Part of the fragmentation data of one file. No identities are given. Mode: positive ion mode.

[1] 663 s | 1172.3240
144.304 (100), 251.767 (98), 177.444 (95), 96.457 (81)

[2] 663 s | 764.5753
102.128 (100), 266.906 (4), 245.116 (4), 327.996 (4), 758.117 (4), 584.391 (4), 76.063 (3), 376.297 (3), 203.236 (3), 57.951 (3)

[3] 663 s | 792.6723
493.390 (100), 603.531 (32), 761.830 (9), 297.709 (8), 730.152 (8), 291.948 (7), 67.012 (7)

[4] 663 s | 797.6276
797.629 (100), 597.716 (11), 786.554 (9), 617.773 (9), 589.585 (8), 230.852 (8), 596.653 (8), 227.213 (7), 122.032 (7)

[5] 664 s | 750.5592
88.112 (100)

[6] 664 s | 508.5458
508.546 (100), 121.953 (3), 87.931 (3), 432.154 (2), 104.955 (2), 113.907 (2)

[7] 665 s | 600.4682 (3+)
404.848 (100), 415.255 (28), 386.837 (25), 133.086 (22), 177.112 (10), 600.471 (5), 284.889 (5), 1701.901 (4), 641.800 (3), 384.845 (3), 306.873 (3), 437.833 (3), 266.881 (3), 370.542 (2)

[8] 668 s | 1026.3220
237.079 (100), 311.096 (5), 987.598 (3), 291.168 (2)

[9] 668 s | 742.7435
528.777 (100), 546.786 (47), 510.766 (38), 536.503 (11), 587.783 (10), 672.811 (10), 404.078 (10), 411.074 (10), 165.059 (9), 299.185 (9), 159.884 (8), 56.934 (8), 51.912 (8)

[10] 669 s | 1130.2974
355.070 (100), 359.029 (43), 429.089 (31), 299.062 (28), 285.010 (20), 371.101 (17), 281.051 (10), 341.018 (10), 223.064 (8), 415.036 (3), 149.045 (3), 87.024 (2)

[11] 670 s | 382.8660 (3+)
284.889 (100), 164.930 (64), 266.879 (44), 262.907 (17), 142.948 (10), 244.897 (6), 364.856 (5), 346.846 (4), 382.867 (3)

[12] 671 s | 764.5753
102.128 (100), 550.752 (4), 317.837 (4), 257.855 (4), 141.066 (3), 73.016 (3), 61.924 (3), 108.945 (3)

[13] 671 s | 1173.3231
87.925 (100), 475.763 (90), 916.744 (83), 355.252 (82), 357.805 (79), 105.951 (75), 174.885 (74), 189.117 (74), 165.127 (72), 201.126 (71)

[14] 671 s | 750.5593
88.112 (100), 709.380 (8)

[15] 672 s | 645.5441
645.543 (100), 133.086 (7), 89.060 (6), 320.824 (5), 341.359 (5), 62.037 (4), 64.940 (4)

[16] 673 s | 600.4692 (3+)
404.848 (100), 415.254 (37), 386.837 (32), 133.086 (19), 177.112 (10), 600.468 (6), 284.889 (5), 502.822 (4), 1549.213 (4), 1491.960 (3), 710.635 (3), 368.827 (3), 445.855 (3), 571.416 (3)

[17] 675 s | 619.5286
619.526 (100), 300.386 (9), 115.400 (8), 60.767 (8)

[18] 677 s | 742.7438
528.781 (100), 546.787 (70), 510.765 (58), 224.012 (15), 628.110 (15), 553.188 (13), 509.992 (13), 130.891 (13), 400.751 (13), 266.206 (12), 110.908 (12), 265.211 (11), 53.065 (10)

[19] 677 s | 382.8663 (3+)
284.889 (100), 164.930 (66), 266.878 (43), 262.907 (16), 142.948 (7), 244.896 (6), 364.855 (5), 346.845 (4), 382.865 (3)

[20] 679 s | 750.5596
88.112 (100)

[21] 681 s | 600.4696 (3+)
404.848 (100), 415.254 (33), 386.837 (25), 133.086 (15), 177.112 (9), 600.466 (5), 368.824 (5), 284.890 (3), 989.308 (3), 309.992 (2), 221.138 (2)

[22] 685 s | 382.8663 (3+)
284.889 (100), 164.930 (67), 266.878 (43), 262.907 (18), 142.948 (8), 244.896 (7), 364.855 (6), 346.845 (4), 382.867 (2)

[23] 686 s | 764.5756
102.128 (100), 237.864 (4), 354.090 (4), 71.105 (4)

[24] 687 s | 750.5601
88.112 (100), 472.925 (2)

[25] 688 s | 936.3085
237.079 (100), 311.098 (4), 593.534 (3), 538.741 (3), 147.884 (2)

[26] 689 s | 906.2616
355.070 (100), 429.089 (83), 359.028 (82), 299.062 (57), 239.095 (50), 225.043 (26), 73.047 (23), 341.017 (18), 149.045 (18), 221.084 (17), 285.010 (14), 167.056 (13), 281.050 (12), 415.037 (12)

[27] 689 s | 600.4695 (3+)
404.848 (100), 415.255 (37), 386.836 (36), 133.085 (15), 177.112 (14), 600.470 (12), 284.890 (12), 382.865 (6), 1646.425 (4), 1370.605 (4), 1043.802 (4), 617.039 (4), 429.020 (3), 406.285 (3)

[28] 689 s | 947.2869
801.975 (100), 782.380 (79), 82.943 (78), 184.007 (75), 201.041 (72), 128.132 (66), 181.036 (66), 125.846 (66)

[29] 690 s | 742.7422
528.778 (100), 546.791 (66), 510.769 (39), 551.027 (11), 195.072 (11), 542.351 (11), 165.046 (10), 197.855 (9)

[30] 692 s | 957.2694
69.045 (100), 492.705 (3), 272.813 (3), 692.583 (3), 224.248 (3), 399.067 (3), 132.839 (3), 157.203 (3), 67.004 (3), 72.932 (2)

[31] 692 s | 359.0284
359.029 (100), 177.089 (62), 207.099 (52), 341.019 (29), 73.047 (5), 324.988 (5), 260.900 (4), 91.057 (3), 306.971 (3), 344.977 (3), 132.959 (2), 143.880 (2), 78.990 (2), 114.114 (2)

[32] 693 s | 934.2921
641.609 (100), 436.177 (91), 714.381 (84), 448.970 (82), 206.250 (81), 340.958 (78)

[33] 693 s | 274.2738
274.274 (100), 195.942 (1), 116.007 (1), 118.968 (1), 60.989 (1)

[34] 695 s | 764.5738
102.128 (100), 214.552 (6), 135.168 (5), 57.976 (4), 56.275 (4)

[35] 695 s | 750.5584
88.112 (100), 59.050 (2), 300.193 (2)

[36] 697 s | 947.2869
335.332 (100), 945.218 (90), 122.952 (89), 87.938 (66)

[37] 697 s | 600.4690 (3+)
404.848 (100), 415.254 (39), 386.837 (26), 133.086 (20), 177.112 (12), 284.890 (11), 600.475 (5), 1660.944 (4), 1012.248 (4), 920.359 (3), 719.517 (3), 462.467 (3), 125.828 (2), 180.005 (2)

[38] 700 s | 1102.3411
237.079 (100), 238.080 (29), 239.077 (17), 507.712 (6), 669.188 (5), 634.828 (5), 348.832 (5), 187.226 (5), 269.939 (4), 225.156 (4), 258.061 (4)

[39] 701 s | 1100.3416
237.080 (100), 311.098 (6), 750.086 (4), 945.184 (4), 388.908 (4), 333.132 (4), 102.950 (3), 607.583 (3)

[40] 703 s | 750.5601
88.112 (100), 726.950 (2)

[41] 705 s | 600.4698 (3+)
404.848 (100), 415.256 (36), 386.837 (28), 133.086 (18), 600.469 (10), 177.112 (10), 284.888 (5), 875.666 (4), 1309.011 (3), 552.641 (3), 449.223 (3), 320.765 (3), 278.277 (2), 164.931 (2)

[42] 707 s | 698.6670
680.652 (100), 404.846 (69), 60.045 (18), 282.280 (17), 296.295 (16), 662.650 (14), 498.384 (14), 291.897 (13), 399.375 (13), 565.862 (13), 104.037 (12), 135.954 (12), 212.819 (11), 149.983 (11)

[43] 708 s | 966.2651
355.069 (100), 359.029 (99), 299.061 (90), 429.090 (53), 239.095 (52), 221.084 (47), 149.045 (45), 225.043 (42), 415.037 (28), 341.016 (24), 73.047 (21), 281.052 (20), 810.833 (16), 167.055 (14)

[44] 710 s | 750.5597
88.112 (100), 347.128 (2), 338.157 (2)

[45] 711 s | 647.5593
647.558 (100), 441.293 (25), 347.179 (4), 543.011 (4), 351.407 (4), 474.948 (3), 494.662 (3), 578.240 (3), 373.146 (3), 93.018 (3)

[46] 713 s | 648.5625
648.562 (100), 441.289 (7), 442.296 (5), 241.731 (5), 409.907 (5), 264.269 (5), 260.899 (5), 269.091 (5), 84.951 (4), 66.989 (4), 53.980 (4)

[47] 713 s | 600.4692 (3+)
404.848 (100), 415.253 (39), 386.838 (33), 133.086 (19), 177.112 (11), 284.889 (9), 164.930 (3), 600.464 (3), 940.471 (3), 561.725 (3), 650.117 (3), 548.305 (3), 221.138 (3), 257.876 (2)

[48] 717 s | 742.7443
546.792 (100), 528.777 (98), 510.766 (60), 426.831 (16), 525.288 (12), 338.660 (9), 383.265 (9), 81.094 (9)

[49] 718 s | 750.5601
88.112 (100)

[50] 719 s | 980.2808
299.062 (100), 355.070 (73), 359.029 (66), 239.095 (54), 429.089 (47), 225.043 (30), 149.045 (25), 73.047 (25), 415.037 (25), 221.085 (23), 281.051 (22), 167.056 (21), 341.018 (17), 503.107 (13)

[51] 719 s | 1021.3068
756.233 (100), 454.900 (93), 652.585 (88), 335.673 (83)

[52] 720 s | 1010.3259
237.080 (100), 311.098 (6), 299.366 (3), 106.885 (3), 311.811 (2), 72.964 (2)

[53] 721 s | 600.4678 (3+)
404.848 (100), 415.254 (33), 386.836 (28), 133.086 (12), 177.112 (9), 284.889 (5), 600.466 (5), 891.570 (3), 1013.397 (3), 382.862 (3), 434.008 (3), 327.203 (2), 406.693 (2), 308.933 (2)

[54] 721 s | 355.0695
355.070 (100), 285.010 (68), 73.047 (65), 103.075 (26), 91.057 (25), 266.999 (8), 274.901 (6), 256.890 (5), 104.079 (3), 268.980 (2), 108.071 (2), 101.058 (1)

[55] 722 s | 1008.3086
534.483 (100), 238.012 (83), 435.367 (82), 368.897 (82), 221.857 (74)

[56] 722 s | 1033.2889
479.744 (100), 349.890 (93), 301.823 (88), 345.330 (84), 193.851 (83)

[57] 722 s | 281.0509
281.051 (100), 239.095 (36), 221.084 (15), 265.020 (8), 73.046 (5), 266.999 (5), 151.027 (1), 135.080 (1), 149.022 (1), 73.050 (1), 167.053 (1), 59.053 (1)

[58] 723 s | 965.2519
909.914 (100), 750.654 (79), 128.097 (72), 147.072 (68), 95.908 (65)

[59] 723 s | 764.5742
102.128 (100), 474.348 (6), 512.671 (6), 586.815 (6), 97.008 (5), 103.075 (5), 253.919 (5), 259.146 (5), 64.018 (5), 380.155 (5), 60.081 (5), 54.931 (4)

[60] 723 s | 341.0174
299.062 (100), 73.047 (62), 341.017 (39), 91.057 (29), 324.986 (27), 281.051 (25)

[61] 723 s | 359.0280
359.029 (100), 177.089 (68), 207.099 (53), 341.017 (29), 299.063 (4), 283.151 (4), 73.047 (4), 188.858 (3), 343.889 (3), 195.159 (3), 316.799 (3), 270.926 (3)

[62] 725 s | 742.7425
528.778 (100), 546.789 (84), 510.767 (34), 682.548 (10), 142.948 (10), 358.833 (10), 641.913 (9), 542.427 (9), 546.715 (8), 75.093 (8)

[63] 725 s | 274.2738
274.274 (100), 256.262 (1)

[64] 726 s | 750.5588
88.112 (100), 200.243 (2), 409.908 (2)

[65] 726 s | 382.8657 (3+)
284.889 (100), 164.930 (68), 266.878 (45), 262.907 (18), 142.948 (8), 244.897 (7), 364.855 (6), 346.845 (4), 382.866 (3)

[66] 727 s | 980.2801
299.062 (100), 355.070 (79), 359.029 (68), 429.089 (45), 239.095 (42), 415.037 (26), 225.043 (25), 221.084 (23), 281.050 (20), 149.045 (20), 73.047 (19), 503.107 (16), 167.055 (16), 341.017 (16)

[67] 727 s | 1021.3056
91.376 (100), 448.999 (51), 191.380 (41), 125.488 (40), 246.097 (39), 284.440 (39), 116.602 (37), 95.573 (37), 72.955 (35), 77.601 (33)

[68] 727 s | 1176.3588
237.079 (100), 238.080 (19), 311.096 (7), 767.612 (4), 212.228 (4), 81.924 (4), 107.902 (4)

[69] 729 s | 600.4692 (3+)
404.848 (100), 415.254 (31), 386.836 (26), 133.086 (14), 284.888 (11), 177.112 (5), 600.471 (4), 164.930 (3), 1662.375 (3), 502.822 (3), 368.830 (3), 1688.045 (3), 221.139 (2), 544.128 (2)

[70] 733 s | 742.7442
528.780 (100), 546.789 (67), 510.766 (40), 426.832 (16), 341.275 (10), 492.756 (10), 454.007 (9), 343.903 (9), 429.034 (9), 58.994 (7)

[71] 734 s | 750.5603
88.112 (100), 683.608 (3), 469.751 (3)

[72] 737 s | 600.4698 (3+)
404.847 (100), 415.254 (42), 386.837 (29), 133.086 (16), 177.112 (9), 284.889 (5), 600.471 (4), 1034.646 (3), 221.139 (3), 697.565 (3), 432.743 (2), 259.968 (2)

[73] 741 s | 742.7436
528.778 (100), 546.785 (53), 510.767 (41), 142.948 (14), 390.074 (11), 282.268 (11), 531.076 (10), 426.828 (9), 579.523 (9), 492.769 (9), 186.040 (8), 218.269 (8), 87.117 (8)

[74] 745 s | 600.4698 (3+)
404.848 (100), 415.252 (40), 386.838 (28), 133.086 (18), 177.112 (13), 600.470 (12), 284.889 (5), 266.878 (4), 1028.363 (3), 368.825 (3), 502.817 (3), 997.024 (3), 164.930 (3), 1103.701 (3)

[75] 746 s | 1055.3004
355.070 (100), 299.062 (80), 239.095 (54), 356.072 (48), 359.029 (33), 300.062 (26), 73.047 (25), 225.043 (24), 415.040 (23), 149.045 (22), 221.084 (20), 281.051 (17), 429.088 (14), 240.096 (14)

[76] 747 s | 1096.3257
717.738 (100), 499.233 (98), 660.907 (91), 251.288 (88), 275.293 (85), 268.136 (84), 76.897 (64)

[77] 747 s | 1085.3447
237.079 (100), 238.080 (26), 311.100 (4), 239.095 (4), 834.828 (4), 881.094 (3), 692.443 (3), 509.117 (3), 105.044 (3), 102.003 (3), 107.146 (3)

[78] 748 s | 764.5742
102.128 (100), 550.757 (8), 258.147 (6), 468.090 (6), 418.458 (6), 189.087 (5), 154.914 (5), 55.078 (5)

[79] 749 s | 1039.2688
355.071 (100), 299.060 (83), 657.388 (70), 356.067 (68), 452.550 (67), 947.500 (62), 368.389 (59), 633.446 (57), 542.675 (57), 104.031 (54), 102.117 (53)

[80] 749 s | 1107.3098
1066.325 (100), 373.716 (90), 260.530 (78), 121.377 (72), 148.672 (70), 86.728 (68)

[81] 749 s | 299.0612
299.062 (100), 281.051 (20), 291.342 (2), 200.080 (1)

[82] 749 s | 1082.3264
979.392 (100), 968.254 (88), 389.095 (86), 572.676 (79), 195.786 (74), 474.759 (74), 110.956 (66)

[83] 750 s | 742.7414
528.779 (100), 546.786 (55), 510.765 (40), 671.325 (10), 573.599 (9), 324.228 (9), 289.266 (9), 59.050 (8), 54.915 (8)

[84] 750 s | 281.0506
281.051 (100), 239.095 (50), 221.084 (24), 265.020 (6), 73.046 (5), 267.000 (3), 151.028 (2), 150.026 (2), 149.044 (2), 150.997 (1), 209.101 (1), 111.938 (1), 88.866 (1), 91.057 (1)

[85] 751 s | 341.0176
299.062 (100), 73.047 (50), 341.017 (25), 281.051 (24), 91.057 (21), 324.986 (15)

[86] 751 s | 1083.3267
125.881 (100), 315.263 (99), 84.994 (91), 373.859 (89), 571.636 (86), 129.839 (80)

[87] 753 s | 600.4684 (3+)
404.848 (100), 415.254 (36), 386.838 (30), 133.086 (17), 284.890 (12), 600.466 (10), 177.112 (9), 691.617 (3), 687.205 (3), 164.931 (2), 472.317 (2), 243.260 (2), 236.608 (2)

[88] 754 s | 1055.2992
355.070 (100), 299.062 (78), 239.095 (55), 356.071 (48), 359.028 (41), 225.043 (32), 300.062 (28), 221.084 (24), 429.089 (23), 73.047 (21), 149.045 (21), 415.037 (20), 360.030 (19), 281.051 (19)

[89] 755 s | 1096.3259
650.661 (100), 712.953 (98), 608.247 (94), 334.045 (80), 252.745 (77), 113.955 (77), 332.412 (75)

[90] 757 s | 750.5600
88.112 (100), 208.939 (3), 602.696 (2), 187.991 (2), 297.791 (2), 165.094 (2)

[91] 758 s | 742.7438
528.779 (100), 546.791 (74), 510.765 (65), 426.835 (15), 408.822 (14), 448.814 (12), 386.845 (10), 314.787 (9), 558.954 (9), 57.034 (9), 152.921 (8)

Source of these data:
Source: Homo sapiens
Instrument: Thermo Q Exactive Orbitrap
Study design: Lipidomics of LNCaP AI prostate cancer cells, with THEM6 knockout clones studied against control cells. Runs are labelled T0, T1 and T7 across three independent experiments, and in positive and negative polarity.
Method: positive polarity, reversed-phase C18
Extract: butanol-methanol (1:1)
Material: LNCaP AI cells
This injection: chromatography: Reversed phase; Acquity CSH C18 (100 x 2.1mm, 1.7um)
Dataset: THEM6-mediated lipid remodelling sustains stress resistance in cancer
